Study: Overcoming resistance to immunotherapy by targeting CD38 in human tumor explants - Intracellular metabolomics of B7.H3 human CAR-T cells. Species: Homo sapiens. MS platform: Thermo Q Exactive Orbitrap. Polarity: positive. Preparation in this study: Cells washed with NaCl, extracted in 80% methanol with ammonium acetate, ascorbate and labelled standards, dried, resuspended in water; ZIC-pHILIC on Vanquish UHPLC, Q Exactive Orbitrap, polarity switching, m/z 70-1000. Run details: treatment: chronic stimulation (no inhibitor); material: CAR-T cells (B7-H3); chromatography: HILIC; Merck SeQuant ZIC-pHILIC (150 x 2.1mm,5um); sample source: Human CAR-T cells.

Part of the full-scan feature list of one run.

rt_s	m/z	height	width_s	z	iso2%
167	205.097	5.4e5	14	-	-
167	271.093	4.0e5	62	-	-
167	235.069	3.1e5	39	-	-
168	157.170	9.2e5	44	-	-
168	166.088	6.2e5	13	-	-
168	199.108	5.7e5	23	-	-
168	329.098	5.7e5	30	-	-
168	131.082	4.7e5	15	-	-
168	347.085	2.7e5	18	-	-
168	210.076	2.6e5	28	-	-
169	166.154	4.5e5	22	-	-
169	292.029	3.6e5	16	-	-
169	157.050	2.7e5	14	-	-
169	102.092	2.2e5	16	-	-
170	196.061	7.2e5	32	-	-
170	189.090	4.4e5	11	-	-
170	250.092	4.3e5	15	-	-
171	100.076	1.6e6	25	-	-
171	262.092	7.3e5	25	-	-
171	108.045	5.1e5	33	-	-
171	166.074	3.6e5	28	-	-
171	327.066	3.3e5	14	-	-
171	203.184	2.9e5	28	-	-
171	140.034	2.6e5	25	-	-
171	166.111	2.4e5	7	-	-
171	221.056	2.3e5	31	-	-
171	176.056	2.3e5	13	-	-
171	112.039	2.1e5	15	-	-
173	166.091	1.8e6	15	-	-
173	166.104	1.3e6	26	-	-
173	307.092	6.3e5	19	-	-
173	320.124	3.7e5	36	-	-
173	166.122	3.6e5	22	-	-
173	371.156	2.5e5	14	-	-
173	404.229	2.2e5	11	-	-
174	166.156	4.1e5	43	-	-
174	281.113	2.6e5	39	-	-
175	162.103	2.0e6	20	1	-
175	142.050	8.0e5	15	-	-
175	118.050	5.8e5	10	-	-
175	336.119	5.2e5	22	-	-
175	254.064	4.6e5	14	-	-
175	168.102	4.3e5	28	-	-
175	217.071	4.0e5	13	-	-
175	170.081	3.6e5	12	-	-
176	138.055	1.5e6	20	-	-
176	127.055	1.1e6	9	-	-
176	280.102	1.0e6	22	-	-
176	143.045	5.6e5	12	-	-
176	131.061	3.3e5	22	-	-
176	228.070	3.1e5	22	-	-
176	148.063	2.7e5	36	-	-
176	206.029	2.3e5	7	-	-
176	253.118	2.3e5	50	-	-
177	208.072	9.1e5	16	-	-
177	276.071	3.7e5	14	-	-
177	134.076	3.6e5	9	-	-
177	208.155	2.8e5	20	-	-
177	327.119	2.6e5	32	-	-
178	99.055	2.0e6	5	-	-
178	87.055	2.0e6	5	-	-
178	165.077	1.8e6	5	-	-
178	153.077	1.8e6	5	-	-
178	194.104	1.7e6	6	-	-
178	89.071	1.7e6	5	-	-
178	168.077	1.6e6	5	-	-
178	206.104	1.6e6	6	-	-
178	209.104	1.6e6	9	-	-
178	183.088	1.6e6	7	-	-
178	144.077	1.6e6	8	-	-
178	143.082	1.5e6	5	-	-
178	144.113	1.5e6	5	-	-
178	123.067	1.5e6	5	-	-
178	195.088	1.5e6	7	-	-
178	148.087	1.4e6	5	-	-
178	150.103	1.4e6	5	-	-
178	195.124	1.4e6	7	-	-
178	177.114	1.4e6	6	-	-
178	139.087	1.3e6	12	-	-
178	129.066	1.3e6	5	-	-
178	191.093	1.3e6	5	-	-
178	164.094	1.3e6	6	-	-
178	205.109	1.3e6	5	-	-
178	232.119	1.1e6	7	-	-
178	235.119	1.1e6	5	-	-
178	180.113	1.1e6	7	-	-
178	175.098	1.1e6	5	-	-
178	236.114	1.0e6	8	-	-
178	234.135	1.0e6	5	-	-
178	109.076	9.9e5	5	-	-
178	202.109	9.8e5	5	-	-
178	150.067	9.6e5	5	-	-
178	157.097	9.5e5	25	-	-
178	218.104	9.4e5	7	-	-
178	141.102	9.0e5	7	-	-
178	127.050	8.9e5	5	-	-
178	176.093	8.9e5	5	-	-
178	108.056	8.3e5	7	-	-
178	161.082	8.0e5	8	-	-
178	246.135	7.8e5	5	-	-
178	134.072	7.6e5	5	-	-
178	252.108	7.4e5	13	-	-
178	259.130	7.4e5	6	-	-
178	189.114	7.3e5	5	-	-
178	117.102	7.0e5	5	-	-
178	139.061	7.0e5	5	-	-
178	151.087	6.5e5	5	-	-
178	159.077	6.1e5	3	-	-
178	177.077	6.0e5	8	-	-
178	192.113	5.8e5	7	-	-
178	219.124	5.6e5	5	-	-
178	153.102	5.5e5	6	-	-
178	166.062	5.4e5	13	-	-
178	84.045	4.7e5	13	-	-
178	157.071	4.7e5	7	-	-
178	168.088	4.4e5	6	-	-
178	253.129	4.3e5	6	-	-
178	217.108	4.3e5	7	-	-
178	135.055	4.0e5	23	-	-
178	248.151	3.9e5	3	-	-
178	187.098	3.7e5	20	-	-
178	271.130	3.5e5	8	-	-
178	265.130	3.1e5	8	-	-
178	260.125	3.0e5	20	-	-
178	293.124	2.5e5	27	-	-
180	244.118	6.5e5	14	-	-
180	242.102	3.2e5	19	-	-
180	265.071	2.2e5	13	-	-
181	116.071	1.9e6	15	-	-
181	227.066	1.9e6	23	-	-
181	228.269	1.5e6	33	-	-
181	231.098	1.2e6	14	-	-
181	107.061	1.1e6	33	-	-
181	273.108	4.7e5	35	-	-
181	125.035	3.9e5	19	-	-
181	227.055	3.7e5	20	-	-
181	262.119	2.6e5	30	-	-
181	309.108	2.6e5	36	-	-
181	282.109	2.5e5	54	-	-
181	178.071	2.2e5	40	-	-
181	80.050	2.1e5	39	-	-
182	242.066	1.0e6	15	-	-
182	242.223	6.5e5	56	-	-
182	244.095	5.8e5	14	-	-
182	202.091	3.4e5	19	-	-
183	180.077	8.5e5	13	-	-
183	124.053	7.6e5	9	-	-
183	88.039	2.6e5	22	-	-
183	314.181	2.4e5	6	-	-
183	335.108	2.4e5	34	-	-
183	144.928	2.0e5	43	-	-
184	169.061	1.2e6	13	-	-
184	212.103	8.9e5	37	-	-
184	114.055	6.9e5	20	-	-
184	119.061	5.8e5	22	-	-
184	123.052	5.2e5	6	-	-
184	215.066	4.0e5	20	-	-
184	229.272	2.9e5	27	-	-
184	158.081	2.8e5	55	-	-
184	135.078	2.7e5	15	-	-
184	294.076	2.6e5	25	-	-
184	165.085	2.6e5	34	-	-
185	169.134	5.7e5	19	-	-
185	268.093	5.5e5	27	-	-
185	280.129	2.3e5	47	-	-
185	230.212	2.0e5	46	-	-
187	201.059	6.6e5	19	-	-
187	222.088	4.5e5	17	-	-
187	286.091	3.7e5	28	-	-
187	235.081	3.4e5	17	-	-
187	267.145	3.3e5	29	-	-
187	295.140	2.3e5	30	-	-
188	211.072	1.5e6	18	-	-
188	289.103	7.4e5	39	-	-
188	290.069	5.0e5	17	-	-
188	197.104	3.2e5	7	-	-
188	87.092	2.7e5	9	-	-
188	257.150	2.4e5	21	-	-
189	228.098	7.7e5	21	-	-
189	189.083	5.9e5	26	-	-
189	270.109	2.9e5	18	-	-
189	97.040	2.0e5	11	-	-
190	248.113	9.3e5	22	-	-
190	192.080	3.7e5	8	-	-
190	295.064	3.6e5	14	-	-
190	184.080	2.1e5	20	-	-
191	355.064	1.0e6	13	1	-
191	247.173	8.9e5	22	-	-
191	112.039	5.8e5	13	-	-
191	140.118	3.1e5	18	-	-
191	193.084	2.5e5	15	-	-
191	392.288	2.2e5	73	-	-
192	218.083	1.4e6	14	1	-
192	160.061	1.4e6	16	-	-
192	246.097	1.3e6	25	1	-
192	296.060	1.3e6	12	-	-
192	180.087	1.1e6	12	-	-
192	132.066	9.2e5	13	-	-
192	339.130	6.4e5	29	-	-
192	150.055	6.1e5	12	-	-
192	253.082	6.0e5	18	-	-
192	130.050	4.1e5	28	-	-
192	233.092	3.0e5	20	-	-
192	146.081	2.9e5	26	-	-
192	358.077	2.1e5	14	-	-
194	174.076	1.9e6	14	-	-
194	168.066	1.8e6	14	1	-
194	144.982	1.7e6	25	-	-
194	140.071	1.5e6	5	-	-
194	234.097	1.5e6	25	-	-
194	245.113	1.2e6	19	1	-
194	171.149	1.1e6	26	-	-
194	156.029	6.7e5	13	-	-
194	218.066	6.5e5	13	-	-
194	166.041	3.8e5	21	-	-
194	256.129	3.6e5	21	-	-
194	217.087	3.3e5	11	-	-
194	160.087	2.7e5	20	-	-
194	261.060	2.6e5	13	-	-
194	209.056	2.1e5	13	-	-
195	313.103	1.5e6	16	1	-
195	224.103	5.1e5	47	-	-
195	306.108	2.4e5	47	-	-
196	230.102	7.1e5	22	-	-
196	257.113	5.3e5	30	-	-
196	189.066	2.4e5	18	-	-
197	226.071	2.5e5	29	-	-
198	172.061	2.0e6	13	-	-
198	111.092	1.2e6	5	-	-
198	126.103	8.6e5	5	-	-
198	198.076	5.4e5	23	-	-
198	173.056	3.2e5	12	-	-
198	229.199	2.0e5	63	-	-
199	144.102	4.7e5	32	-	-
199	148.097	3.7e5	12	-	-
199	174.103	2.1e5	35	-	-
199	401.119	2.1e5	14	-	-
201	248.077	5.1e5	19	-	-
202	196.108	1.1e6	26	1	-
202	212.056	3.8e5	20	-	-
202	166.042	3.4e5	13	-	-
202	214.119	3.3e5	23	-	-
202	173.064	2.3e5	13	-	-
202	269.046	2.3e5	16	-	-
203	166.092	1.5e6	28	-	-
203	166.091	1.2e6	11	-	-
203	168.105	5.6e5	21	-	-
203	363.130	2.8e5	43	-	-
203	220.119	2.6e5	8	-	-
203	462.151	2.5e5	35	-	-
203	197.104	2.3e5	7	-	-
203	308.124	2.0e5	47	-	-
204	207.124	1.4e6	37	1	-
204	259.092	3.1e5	12	-	-
204	680.480	2.0e5	11	-	-
205	185.056	7.2e5	19	-	-
205	330.082	3.0e5	14	-	-
205	438.162	2.3e5	12	-	-
206	187.108	9.9e5	16	-	-
206	340.114	7.7e5	114	-	-
206	474.189	5.9e5	8	-	-
206	260.077	4.6e5	23	-	-
206	255.098	4.1e5	48	-	-
206	303.071	3.3e5	20	-	-
206	256.082	2.8e5	25	-	-
206	237.023	2.4e5	6	-	-
206	420.124	2.3e5	8	-	-
208	272.060	2.0e6	11	-	-
208	205.082	1.7e6	30	1	-
208	430.099	7.6e5	8	-	-
208	343.131	7.4e5	12	-	-
208	325.129	6.5e5	9	-	-
208	271.064	5.3e5	9	-	-
208	255.034	5.2e5	11	-	-
208	342.140	4.9e5	25	-	-
208	336.119	4.7e5	20	-	-
208	242.114	4.7e5	32	-	-
208	309.099	4.1e5	8	-	-
208	429.103	3.8e5	9	-	-
208	128.034	3.0e5	12	-	-
208	291.088	2.7e5	8	-	-
208	287.124	2.6e5	48	-	-
209	254.064	6.5e5	14	-	-
209	277.016	6.5e5	12	-	-
209	314.135	3.5e5	46	-	-
210	254.160	1.6e6	20	1	-
210	239.066	1.2e6	25	1	-
210	274.092	8.2e5	19	-	-
210	217.071	4.4e5	18	-	-
210	106.086	3.2e5	15	-	-
210	275.087	2.2e5	18	-	-
211	207.074	1.4e6	15	-	-
211	230.115	6.3e5	14	-	-
211	245.077	4.1e5	15	-	-
211	185.102	2.1e5	9	-	-
212	144.066	1.6e6	15	1	-
212	88.076	1.4e6	41	-	-
212	256.093	3.5e5	30	-	-
213	273.072	8.1e5	22	-	-
215	110.060	2.0e5	36	-	-
216	223.101	6.1e5	16	-	-
216	224.053	3.7e5	14	-	-
217	142.050	8.3e5	26	-	-
217	150.066	8.1e5	15	-	-
217	166.050	3.3e5	33	-	-
218	169.050	1.3e6	14	-	-
218	128.071	8.6e5	16	-	-
218	310.103	3.9e5	43	-	-
218	295.054	3.4e5	25	-	-
218	127.092	2.0e5	16	-	-
219	182.045	1.6e6	11	1	-
219	227.055	7.9e5	15	-	-
219	138.019	7.5e5	11	-	-
219	261.048	7.3e5	22	-	-
219	206.066	3.6e5	26	-	-
220	165.066	1.7e6	17	-	-
220	109.076	1.6e6	23	-	-
220	177.066	1.0e6	20	-	-
220	171.084	4.6e5	16	-	-
220	285.108	4.1e5	41	-	-
220	286.140	3.7e5	19	-	-
220	219.098	3.3e5	17	-	-
220	114.068	3.3e5	13	-	-
220	257.150	2.5e5	34	-	-
222	116.046	8.2e5	13	-	-
222	229.119	5.5e5	26	-	-
222	73.040	4.9e5	12	-	-
222	233.077	4.0e5	13	-	-
222	271.075	3.3e5	20	-	-
223	359.109	3.6e5	27	-	-
223	317.061	2.4e5	17	-	-
223	128.084	2.3e5	19	-	-
224	240.087	3.5e5	23	-	-
224	215.055	3.1e5	16	-	-
224	260.113	2.6e5	21	-	-
225	138.066	2.0e6	5	-	-
225	149.082	1.9e6	5	-	-
225	115.087	1.9e6	5	-	-
225	181.109	1.9e6	5	-	-
225	169.109	1.8e6	6	-	-
225	126.103	1.7e6	5	-	-
225	131.082	1.7e6	5	-	-
225	141.077	1.6e6	5	-	-
225	114.066	1.6e6	5	-	-
225	168.113	1.5e6	5	-	-
225	139.098	1.5e6	5	-	-
225	138.103	1.4e6	5	-	-
225	116.082	1.4e6	5	-	-
225	206.104	1.4e6	5	-	-
225	118.123	1.4e6	16	-	-
225	165.114	1.4e6	5	-	-
225	153.077	1.4e6	5	-	-
225	87.055	1.3e6	5	-	-
225	142.098	1.3e6	6	-	-
225	111.092	1.3e6	8	-	-
225	145.097	1.3e6	5	-	-
225	123.067	1.3e6	5	-	-
225	144.113	1.3e6	5	-	-
225	129.066	1.2e6	5	-	-
225	197.104	1.2e6	12	-	-
225	150.103	1.2e6	5	-	-
225	165.077	1.2e6	5	-	-
225	164.093	1.2e6	5	-	-
225	86.060	1.2e6	13	-	-
225	144.077	1.1e6	6	-	-
225	220.119	1.1e6	8	-	-
225	87.092	1.1e6	5	-	-
225	130.098	1.1e6	8	-	-
225	209.103	1.0e6	5	-	-
225	168.077	1.0e6	5	-	-
225	183.088	1.0e6	9	-	-
225	194.104	1.0e6	9	-	-
225	177.114	1.0e6	6	-	-
225	153.114	9.9e5	6	-	-
225	178.109	9.9e5	6	-	-
225	176.093	9.8e5	5	-	-
225	183.124	9.5e5	10	-	-
225	211.119	9.3e5	8	-	-
225	195.124	8.8e5	6	-	-
225	195.088	8.6e5	8	-	-
225	161.082	8.5e5	5	-	-
225	191.093	8.4e5	5	-	-
225	205.109	8.0e5	5	-	-
225	84.056	7.8e5	8	-	-
225	223.119	7.4e5	7	-	-
225	202.109	7.4e5	5	-	-
225	232.119	7.1e5	7	-	-
225	103.050	6.7e5	10	-	-
225	178.098	6.7e5	5	-	-
225	116.071	6.7e5	28	-	-
225	152.071	6.6e5	16	-	-
225	129.102	6.3e5	9	-	-
225	200.103	6.3e5	16	-	-
225	234.135	6.2e5	10	-	-
225	177.077	6.2e5	5	-	-
225	117.102	6.0e5	5	-	-
225	134.072	5.9e5	8	-	-
225	221.103	5.9e5	6	-	-
225	204.125	5.8e5	7	-	-
225	180.113	5.6e5	5	-	-
